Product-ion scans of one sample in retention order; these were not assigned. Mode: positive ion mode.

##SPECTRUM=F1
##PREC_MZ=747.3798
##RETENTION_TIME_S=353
667.423; 100
331.217; 45
313.216; 29
668.426; 27
349.239; 25
243.169; 22
377.200; 21
669.419; 20
393.167; 19
411.178; 14
341.277; 13
297.247; 13
665.449; 11
245.180; 10
201.052; 10
333.215; 9
397.232; 9
412.186; 9

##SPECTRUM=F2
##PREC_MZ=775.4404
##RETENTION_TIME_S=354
341.271; 100
421.229; 72
342.274; 32
422.232; 15
423.229; 6

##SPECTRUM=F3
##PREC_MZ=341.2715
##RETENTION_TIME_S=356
341.272; 100
337.788; 14
115.054; 14
193.135; 12
285.282; 12
107.089; 10
338.344; 8
283.263; 7

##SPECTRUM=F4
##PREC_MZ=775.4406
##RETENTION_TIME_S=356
341.272; 100
421.230; 76
422.233; 31
342.276; 22
423.226; 8
343.278; 4

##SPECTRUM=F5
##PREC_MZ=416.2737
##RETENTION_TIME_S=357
319.288; 100
320.295; 22
376.064; 16
397.192; 12
297.915; 12
179.167; 11
355.207; 11
218.041; 11
187.158; 10
275.259; 10
335.277; 9
80.999; 9
377.199; 9
395.200; 8
321.158; 8
335.157; 8
354.168; 7
319.726; 5

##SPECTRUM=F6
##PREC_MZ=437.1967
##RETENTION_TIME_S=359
437.196; 100
357.245; 60
393.169; 29
412.194; 15
215.099; 13
386.137; 12
403.345; 12
132.078; 12
189.051; 12
241.154; 12
330.957; 12
265.177; 11
394.161; 11
226.149; 11
176.853; 11
243.173; 11
259.165; 11
313.207; 11

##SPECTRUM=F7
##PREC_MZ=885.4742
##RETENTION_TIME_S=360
487.239; 100
385.298; 81
805.520; 72
341.271; 23
806.531; 22
386.302; 20
443.212; 15
489.241; 11
142.943; 11
367.285; 10
387.302; 9
483.228; 8
488.243; 7
490.240; 6
445.208; 5
807.537; 5
885.471; 4

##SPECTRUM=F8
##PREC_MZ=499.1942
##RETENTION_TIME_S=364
499.193; 100
363.314; 76
419.236; 33
162.994; 20
497.184; 16
364.312; 16
160.978; 15
457.152; 13
418.356; 13
311.158; 11
150.996; 11
215.061; 11
132.983; 11
422.235; 11
435.296; 11
136.972; 10
233.073; 10
377.203; 10

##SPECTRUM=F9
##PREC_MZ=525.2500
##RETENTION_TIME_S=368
525.248; 100
445.299; 53
225.156; 21
287.190; 21
385.296; 15
269.184; 14
331.219; 13
226.156; 13
465.257; 10
231.061; 8
259.100; 8
261.170; 8
358.252; 8
223.102; 7
447.312; 7
473.690; 7
349.233; 7
197.206; 7

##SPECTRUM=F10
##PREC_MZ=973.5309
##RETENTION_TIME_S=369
429.326; 100
531.267; 67
385.298; 38
430.331; 26
893.578; 25
532.273; 17
894.579; 13
386.303; 8
431.333; 8
895.569; 7
487.249; 5

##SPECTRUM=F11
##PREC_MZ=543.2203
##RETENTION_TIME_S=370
407.344; 100
543.218; 25
408.347; 16
463.263; 15
465.263; 11
464.269; 10
541.211; 9
461.263; 7
363.313; 7
134.961; 6
205.007; 6
462.256; 5
487.302; 5
541.263; 5
507.507; 4
540.222; 4

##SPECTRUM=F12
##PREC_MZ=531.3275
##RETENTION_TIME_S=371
451.370; 100
452.395; 30
257.250; 9
283.181; 9
133.087; 7
453.403; 6
265.171; 5
221.143; 5
142.941; 5
454.402; 5
469.377; 5
451.305; 4
453.365; 4

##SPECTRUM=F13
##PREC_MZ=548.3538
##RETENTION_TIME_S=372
407.343; 100
451.370; 92
468.396; 52
469.394; 35
452.371; 22
473.346; 20
408.341; 14
465.259; 11
545.223; 9
239.150; 8
282.083; 8
532.344; 8
126.989; 7
175.059; 7
212.006; 7
136.958; 7
204.218; 7
123.967; 7

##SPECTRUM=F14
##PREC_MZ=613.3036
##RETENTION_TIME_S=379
613.302; 100
533.352; 35
233.076; 28
189.047; 16
251.083; 13
207.059; 11
243.177; 9
534.356; 9
145.019; 9
313.209; 8
445.289; 8
269.181; 7
401.258; 6
163.030; 6
489.313; 5
247.096; 4
535.357; 4
253.099; 4

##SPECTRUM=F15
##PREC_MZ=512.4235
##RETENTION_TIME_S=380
429.326; 100
512.421; 47
430.329; 43
495.400; 30
431.329; 16
257.252; 15
496.403; 13
261.053; 10
266.991; 9
327.203; 9
493.378; 8
386.305; 8
509.171; 8
133.966; 7
407.342; 7
157.084; 7
158.153; 7
283.116; 7

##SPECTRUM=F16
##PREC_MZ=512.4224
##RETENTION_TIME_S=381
429.326; 100
430.325; 77
495.399; 54
512.426; 43
431.328; 23
496.401; 11
302.274; 10
327.216; 10
493.369; 10
195.826; 9
429.175; 9
429.223; 9
509.350; 9
510.410; 9
301.269; 8
197.125; 8
438.440; 8
230.007; 7

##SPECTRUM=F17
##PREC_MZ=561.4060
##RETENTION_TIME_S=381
561.408; 100
331.141; 15
482.231; 14
525.286; 13
559.395; 13
481.122; 9
160.952; 8
516.333; 7
364.298; 7
304.124; 5

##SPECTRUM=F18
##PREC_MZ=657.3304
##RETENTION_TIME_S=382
657.330; 100
577.379; 50
561.408; 43
251.085; 24
578.386; 23
233.073; 23
189.048; 17
579.390; 14
207.058; 13
277.100; 10
145.019; 9
562.414; 9
208.074; 7
313.212; 7
446.293; 7
401.262; 7
358.240; 6
259.092; 6

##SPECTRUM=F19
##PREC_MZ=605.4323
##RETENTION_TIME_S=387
605.431; 100
603.403; 15
525.245; 14
547.254; 14
592.526; 14
309.196; 13
180.945; 12
563.375; 11
602.475; 10
255.227; 10
358.976; 9
599.403; 7
595.528; 6

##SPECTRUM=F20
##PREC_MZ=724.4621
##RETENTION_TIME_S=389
649.459; 100
644.505; 64
645.508; 24
627.476; 23
650.457; 7
583.455; 7
628.478; 5
721.328; 5
722.324; 5

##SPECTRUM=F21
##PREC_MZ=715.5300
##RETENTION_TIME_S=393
715.528; 100
257.252; 37
251.051; 29
666.423; 29
437.195; 26
522.408; 26
346.309; 25
309.203; 20
223.158; 20
277.092; 19
133.095; 18
330.168; 18
677.970; 18
383.129; 18
221.141; 18
338.238; 17
408.274; 17
449.248; 17

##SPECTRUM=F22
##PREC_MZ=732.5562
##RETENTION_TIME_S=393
649.459; 100
650.465; 33
732.555; 24
651.468; 17
715.526; 8
716.537; 5
313.355; 5
133.097; 5
266.166; 5
664.349; 4
689.930; 4

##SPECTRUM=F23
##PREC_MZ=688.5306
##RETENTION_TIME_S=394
605.436; 100
688.532; 54
606.438; 49
671.502; 17
607.439; 16
672.522; 10
561.401; 7
627.483; 7
409.871; 6
633.785; 6
604.371; 6
257.245; 5
251.049; 5
644.922; 5
494.240; 5
459.279; 5
651.760; 5
221.172; 5

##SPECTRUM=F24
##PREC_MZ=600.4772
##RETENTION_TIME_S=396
600.476; 100
517.378; 59
518.381; 49
583.458; 34
584.455; 19
519.391; 14
473.304; 11
145.019; 9
539.426; 9
534.343; 8
557.362; 8
442.803; 8
438.202; 8
221.142; 8
483.188; 8
321.218; 8
112.051; 7
239.147; 7

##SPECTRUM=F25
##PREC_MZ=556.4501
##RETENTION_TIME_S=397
556.449; 100
539.424; 95
473.355; 57
474.358; 36
540.435; 31
171.993; 19
468.233; 18
341.274; 17
236.135; 16
317.167; 16
371.230; 16
495.377; 16
539.154; 15
451.376; 15
138.974; 14
127.170; 14
257.252; 14
74.986; 14

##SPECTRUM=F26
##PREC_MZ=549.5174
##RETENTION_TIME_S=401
473.352; 100
451.365; 35
468.404; 34
452.367; 32
512.340; 22
275.262; 18
543.839; 15
187.008; 13
257.249; 12
513.330; 12
474.351; 12
255.205; 11
382.269; 11
276.256; 11
317.237; 11
528.004; 11
222.034; 11
301.278; 11

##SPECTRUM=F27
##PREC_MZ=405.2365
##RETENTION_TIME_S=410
325.279; 100
227.199; 30
326.282; 23
312.219; 21
257.249; 15
159.816; 15
339.232; 14
171.120; 13
117.960; 12
281.248; 12
348.140; 12
296.831; 8
342.793; 6
327.290; 5

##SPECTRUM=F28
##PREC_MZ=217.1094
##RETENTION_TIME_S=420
217.109; 100
215.187; 10
200.111; 9
215.093; 3

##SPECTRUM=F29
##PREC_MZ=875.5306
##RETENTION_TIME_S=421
369.305; 100
449.262; 61
370.308; 24
450.264; 22
451.252; 10
281.168; 9
231.112; 8
95.084; 7
489.224; 6
807.779; 6
277.156; 6
235.195; 6
371.313; 6
557.366; 6
448.237; 6
317.255; 5
448.363; 5
89.922; 5

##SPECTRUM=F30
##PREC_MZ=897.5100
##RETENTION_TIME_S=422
471.243; 100
369.302; 47
817.551; 42
818.563; 36
472.244; 26
370.303; 17
142.941; 12
819.549; 11
393.288; 10
473.245; 10
371.306; 9
461.785; 8
474.255; 8
471.393; 8
421.891; 7
385.297; 7
414.269; 7
823.516; 7

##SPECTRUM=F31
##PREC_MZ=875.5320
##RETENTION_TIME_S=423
369.303; 100
449.260; 65
370.307; 20
450.269; 16
451.267; 13
452.272; 5
449.012; 4
359.074; 4
287.194; 4
517.351; 4
142.944; 4

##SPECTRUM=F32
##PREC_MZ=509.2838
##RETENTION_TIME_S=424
369.303; 100
449.263; 94
429.324; 91
430.326; 34
370.310; 25
450.271; 16
161.137; 12
141.100; 11
452.276; 11
465.383; 11
253.187; 11
254.179; 11
289.200; 11
288.203; 10
315.226; 10
431.329; 10
255.195; 10
403.277; 10

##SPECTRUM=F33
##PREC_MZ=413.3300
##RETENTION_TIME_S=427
413.328; 100
249.149; 13
209.177; 11
251.907; 11
411.311; 9

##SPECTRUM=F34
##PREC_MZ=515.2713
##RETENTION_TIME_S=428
515.270; 100
436.402; 16
142.940; 12
435.373; 6
513.244; 5
196.082; 4
292.137; 4
437.395; 4
161.900; 4
219.124; 4
347.257; 4
506.911; 4
385.110; 4
253.222; 3
371.686; 3
391.287; 3
107.019; 3
197.005; 3

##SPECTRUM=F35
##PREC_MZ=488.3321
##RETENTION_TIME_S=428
391.348; 100
347.320; 29
392.346; 29
407.344; 25
393.353; 15
137.961; 10
409.377; 10
195.122; 10
411.383; 10
486.364; 9
353.240; 8
197.178; 8
239.160; 8
272.214; 8
257.239; 7
446.289; 7
273.242; 7
410.385; 7

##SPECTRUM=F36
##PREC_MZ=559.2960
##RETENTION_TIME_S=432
559.296; 100
479.402; 21
480.438; 17
142.941; 12
151.037; 5
149.025; 5
391.279; 5
435.313; 5
476.343; 5
126.067; 5
383.920; 5
481.429; 5
348.266; 4
125.830; 4
367.289; 4
407.298; 4
448.300; 4
557.286; 4

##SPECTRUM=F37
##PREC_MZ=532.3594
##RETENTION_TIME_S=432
452.404; 100
435.373; 95
436.372; 39
451.369; 19
391.342; 18
453.405; 18
457.355; 16
164.970; 14
523.281; 14
195.119; 12
401.362; 12
515.335; 12
453.364; 11
417.368; 11
468.814; 11
437.375; 11
106.961; 10
209.007; 10

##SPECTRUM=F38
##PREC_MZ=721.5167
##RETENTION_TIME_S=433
721.518; 100
718.571; 3
461.320; 2
318.095; 2
443.289; 2
316.349; 2
213.117; 2
713.373; 2
717.557; 2
474.357; 2
533.759; 2
345.247; 2
651.293; 2
235.207; 2
644.508; 2
718.926; 2
142.063; 2
316.703; 2

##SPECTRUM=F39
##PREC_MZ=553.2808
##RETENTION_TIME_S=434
553.280; 100
473.341; 67
474.339; 37
315.228; 30
253.187; 30
413.328; 26
475.334; 24
269.180; 20
289.205; 19
297.211; 16
441.039; 11
509.979; 11
385.274; 11
512.836; 11
403.269; 11
96.120; 11
271.197; 10
287.221; 10

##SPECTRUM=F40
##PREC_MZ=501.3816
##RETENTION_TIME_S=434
501.386; 100
499.382; 14
255.106; 11
499.281; 10
238.001; 10
392.890; 9
125.991; 9
393.344; 9
420.185; 9
231.905; 9
379.137; 8
127.999; 8
164.995; 8
363.316; 8
421.217; 7
476.421; 6
422.214; 6
424.363; 6

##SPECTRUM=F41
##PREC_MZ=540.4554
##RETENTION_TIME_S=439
458.358; 100
457.355; 96
540.456; 73
459.364; 29
524.434; 27
523.431; 22
285.276; 20
347.828; 13
168.990; 13
507.498; 13
538.300; 12
163.995; 12
329.316; 11
507.301; 11
283.270; 11
427.417; 11
471.255; 11
521.372; 11

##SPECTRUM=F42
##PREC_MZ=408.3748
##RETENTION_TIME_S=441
391.347; 100
347.322; 87
195.127; 19
285.286; 19
392.349; 18
250.057; 12
197.128; 11
192.006; 10
348.320; 10
196.135; 10
349.336; 10
351.149; 10
320.043; 9
241.256; 9
347.843; 9
388.816; 8
282.297; 8
346.146; 8

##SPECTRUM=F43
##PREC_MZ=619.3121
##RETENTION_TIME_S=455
540.452; 100
619.313; 72
541.458; 24
327.200; 24
523.421; 21
537.322; 18
603.388; 17
376.940; 17
610.367; 15
365.214; 14
582.896; 14
616.360; 13
177.115; 13
255.036; 13
524.420; 13
581.406; 13
505.331; 12
197.234; 12

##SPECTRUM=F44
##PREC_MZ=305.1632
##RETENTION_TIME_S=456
305.163; 100
98.936; 9

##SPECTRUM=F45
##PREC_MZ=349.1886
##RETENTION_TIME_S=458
349.189; 100
289.183; 18
347.166; 18
121.109; 15
247.140; 15
141.881; 13
347.327; 13
187.109; 12
135.120; 11
302.247; 9
333.295; 9
321.322; 9
76.912; 6

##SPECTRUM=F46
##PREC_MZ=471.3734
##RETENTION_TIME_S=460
391.351; 100
432.888; 19
219.153; 18
205.000; 17
392.345; 17
171.954; 15
456.313; 15
469.241; 14
334.320; 12
173.177; 12
469.363; 11
267.268; 11
469.297; 10
388.329; 9
455.221; 9
392.192; 7
371.786; 7
390.347; 6

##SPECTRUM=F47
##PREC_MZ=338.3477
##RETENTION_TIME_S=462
338.347; 100
321.319; 80
322.329; 32
303.310; 26
226.219; 25
279.104; 20
212.209; 19
265.254; 19
153.069; 18
263.279; 18
268.267; 18
205.203; 17
269.275; 17
97.106; 16
326.186; 16
240.237; 15
254.252; 15
141.005; 14

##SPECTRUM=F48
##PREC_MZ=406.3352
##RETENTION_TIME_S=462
406.335; 100
360.331; 44
361.333; 5
310.071; 4
243.163; 4
105.077; 3
306.955; 3
325.274; 3
333.157; 3
234.052; 3
168.791; 3
239.242; 3
250.183; 3
370.299; 3
294.160; 2
360.995; 2
326.279; 2
373.141; 2

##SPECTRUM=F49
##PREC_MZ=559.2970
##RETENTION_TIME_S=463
559.292; 100
479.405; 27
532.225; 18
251.128; 17
480.401; 17
142.942; 16
266.156; 16
133.088; 14
518.338; 14
404.208; 14
91.056; 13
435.386; 13
391.286; 13
347.264; 13
241.249; 12
283.176; 12
512.322; 12
440.112; 11

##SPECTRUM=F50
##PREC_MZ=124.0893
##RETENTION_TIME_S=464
124.090; 100
122.099; 19
118.854; 11
107.107; 10
77.055; 6

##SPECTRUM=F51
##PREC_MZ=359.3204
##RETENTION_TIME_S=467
341.309; 100
267.272; 31
123.119; 22
332.779; 19
286.293; 18
342.318; 16
343.316; 16
111.895; 16
226.161; 16
174.993; 15
285.283; 15
357.124; 15
357.180; 14
109.101; 14
110.105; 14
201.001; 13
250.196; 13
268.281; 13

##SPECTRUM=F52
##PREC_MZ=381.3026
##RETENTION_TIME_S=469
338.347; 100
381.303; 22
339.342; 15
321.322; 15
339.186; 12
217.202; 10
251.125; 9
337.338; 9
154.970; 9
223.209; 8
264.274; 8
303.305; 8
341.164; 8
117.073; 8
181.165; 8
205.029; 8
291.335; 8
304.353; 8

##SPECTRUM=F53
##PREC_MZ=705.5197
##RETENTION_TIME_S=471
705.521; 100
703.419; 16
277.163; 15
321.935; 15
262.186; 14
451.253; 14
663.565; 13
538.254; 13
703.348; 13
539.362; 13
240.086; 12
447.146; 12
571.397; 12
233.022; 12
406.339; 12
100.100; 12
516.297; 12
165.133; 12

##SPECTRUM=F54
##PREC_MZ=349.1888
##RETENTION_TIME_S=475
349.190; 100
79.034; 13
149.132; 13
280.925; 12
128.890; 11
281.191; 11
347.227; 11
335.303; 10
333.328; 9
218.074; 9
347.172; 9
151.099; 9
347.320; 9
95.088; 8
132.069; 8
249.146; 8
304.260; 7
304.867; 7

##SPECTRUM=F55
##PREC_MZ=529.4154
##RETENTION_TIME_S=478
529.413; 100
482.317; 16
200.108; 12
482.756; 9
527.222; 9
189.158; 9
485.397; 8
188.988; 8
462.311; 8
382.195; 8
203.045; 8
391.271; 8
451.384; 8
517.192; 8
267.095; 7
487.242; 7
527.371; 7
395.319; 7

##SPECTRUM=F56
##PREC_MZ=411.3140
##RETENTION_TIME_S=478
411.317; 100
408.423; 14
409.215; 14
140.147; 13
376.318; 13
366.336; 12
283.109; 11
378.343; 11
366.386; 10
371.238; 10
372.258; 10
371.165; 10
243.166; 9
353.359; 6

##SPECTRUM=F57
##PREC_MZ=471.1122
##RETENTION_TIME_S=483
471.111; 100
391.346; 18
172.117; 13
248.826; 5
452.467; 5
433.242; 5
444.194; 5
469.366; 5
133.091; 5
286.291; 5
149.025; 5
265.216; 5
395.176; 5
431.172; 4
115.078; 4
177.110; 4
328.295; 4
392.149; 4

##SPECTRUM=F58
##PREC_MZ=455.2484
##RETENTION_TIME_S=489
455.249; 100
201.961; 9
453.341; 9
287.059; 9
453.127; 9
366.839; 8
453.210; 8
401.330; 8
393.206; 8
416.470; 8
453.301; 8
367.236; 7
344.224; 7
305.103; 7
315.263; 7
410.278; 7
376.994; 6
433.932; 6

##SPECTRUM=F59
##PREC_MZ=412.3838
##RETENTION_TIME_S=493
366.377; 100
367.381; 33
349.352; 24
350.356; 23
107.073; 15
268.272; 13
206.096; 12
318.223; 10
189.996; 9
207.139; 9
265.171; 9
351.352; 9
410.310; 9
367.136; 9
369.393; 9
371.805; 9
255.259; 8
393.332; 8

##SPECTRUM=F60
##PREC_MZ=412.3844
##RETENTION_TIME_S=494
366.380; 100
367.383; 36
368.393; 15
92.956; 14
137.130; 13
350.358; 13
393.356; 12
410.390; 12
178.997; 12
198.188; 11
227.132; 11
331.341; 10
237.237; 10
410.227; 10
240.242; 10
315.306; 10
306.861; 9
372.757; 9

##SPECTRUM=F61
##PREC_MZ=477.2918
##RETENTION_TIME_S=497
397.335; 100
398.337; 50
475.107; 16
477.291; 14
467.824; 11
461.307; 10
298.152; 9
198.967; 9
238.262; 9
353.307; 8
339.168; 8
350.214; 8
383.246; 8
403.097; 8
195.105; 7
474.738; 7
304.232; 7
475.302; 7

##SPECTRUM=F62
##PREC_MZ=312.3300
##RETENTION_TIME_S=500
312.331; 100
310.306; 26
185.041; 11
293.202; 11
204.090; 10
213.131; 9
223.087; 8
159.125; 8
275.176; 8
301.227; 8
310.278; 7
237.188; 7
89.909; 7

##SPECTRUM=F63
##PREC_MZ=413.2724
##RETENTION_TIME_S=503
413.271; 100
301.148; 14
224.215; 5
351.369; 5
371.153; 5
411.209; 5
366.378; 4
128.856; 4
315.341; 4
393.419; 4
355.775; 4
389.188; 4
410.294; 3
408.109; 3
367.133; 3
408.756; 3
409.497; 3
354.138; 3

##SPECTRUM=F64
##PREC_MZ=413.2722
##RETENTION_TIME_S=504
413.273; 100
372.193; 13
355.149; 10
366.387; 9
410.391; 7
411.351; 7
411.311; 7
302.145; 7
369.423; 5

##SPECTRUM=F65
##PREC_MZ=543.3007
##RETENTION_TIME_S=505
543.303; 100
460.359; 15
464.434; 14
541.286; 14
153.002; 13
461.097; 13
425.770; 13
540.860; 12
133.029; 12
221.119; 11
303.209; 11
440.354; 11
529.406; 11
416.048; 10
399.157; 10
417.238; 10
373.153; 9
505.385; 9

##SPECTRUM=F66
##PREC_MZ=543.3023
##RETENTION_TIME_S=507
543.301; 100
463.407; 27
540.828; 17
223.076; 16
202.055; 15
375.312; 15
540.370; 14
325.270; 14
374.303; 13
324.066; 12
484.330; 12
497.194; 11
342.311; 11
439.336; 11
221.134; 11
415.310; 11
503.236; 10
142.940; 10

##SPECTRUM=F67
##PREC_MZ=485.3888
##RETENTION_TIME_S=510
485.389; 100
267.190; 12
445.256; 12
155.185; 11
438.090; 11
417.380; 11
456.287; 11
239.153; 10
465.821; 10
266.075; 10
423.290; 10
299.765; 9
483.381; 9
310.222; 9
466.809; 9
404.464; 9
319.299; 9
471.316; 8

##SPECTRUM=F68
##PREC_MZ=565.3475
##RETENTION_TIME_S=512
485.388; 100
486.392; 29
487.403; 21
223.076; 14
562.375; 12
441.373; 11
563.479; 11
273.170; 10
340.888; 10
379.249; 10
281.251; 10
488.391; 10
483.088; 10
343.176; 9
266.144; 9
529.507; 8
362.342; 7
215.155; 6

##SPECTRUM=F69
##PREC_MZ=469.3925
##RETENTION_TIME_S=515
469.392; 100
449.400; 7
331.065; 7
467.343; 7
291.831; 6
335.299; 6
375.352; 6
256.156; 6
451.274; 6
325.364; 6
467.264; 6
352.334; 5
400.876; 5
391.351; 5
222.779; 5
273.249; 5
464.474; 5
467.226; 5

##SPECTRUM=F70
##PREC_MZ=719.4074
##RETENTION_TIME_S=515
719.406; 100
600.458; 17
184.889; 12
654.057; 12
342.259; 12
679.893; 11
215.161; 11
408.314; 11
523.391; 11
526.353; 11
678.887; 10
115.080; 10
151.043; 10
376.214; 10
669.183; 10
599.468; 9
221.145; 9
599.450; 9

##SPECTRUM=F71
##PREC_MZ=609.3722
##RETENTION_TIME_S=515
529.414; 100
530.417; 50
531.418; 14
528.615; 13
150.969; 11
425.232; 11
601.270; 11
607.564; 10
233.176; 10
594.164; 10
538.665; 10
563.366; 10
529.491; 9
506.324; 9
311.236; 9
421.181; 9
562.400; 9
468.147; 9

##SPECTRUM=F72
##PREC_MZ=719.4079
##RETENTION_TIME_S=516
719.409; 100
599.460; 11
265.113; 10
321.215; 10
372.262; 10
600.459; 10
176.150; 9
136.876; 9
101.098; 9
555.450; 9
283.106; 8
422.337; 8
512.408; 8
584.881; 8
151.045; 8
471.173; 8
115.078; 8
615.455; 8

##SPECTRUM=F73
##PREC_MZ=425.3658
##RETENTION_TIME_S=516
425.366; 100
323.293; 15
132.999; 13
283.287; 12
154.072; 11
315.122; 11
246.100; 11
324.331; 11
383.192; 11
318.000; 9
335.295; 9

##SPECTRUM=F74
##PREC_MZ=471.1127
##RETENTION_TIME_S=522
471.112; 100
172.119; 10
430.297; 7
391.351; 7
279.250; 5
469.389; 5
307.213; 4
116.058; 4
150.994; 4
392.350; 4
317.294; 4
426.045; 4
469.112; 4
315.949; 4
468.117; 4
331.326; 3
369.297; 3
287.046; 3

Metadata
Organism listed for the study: Homo sapiens
MS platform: maXis
Dataset: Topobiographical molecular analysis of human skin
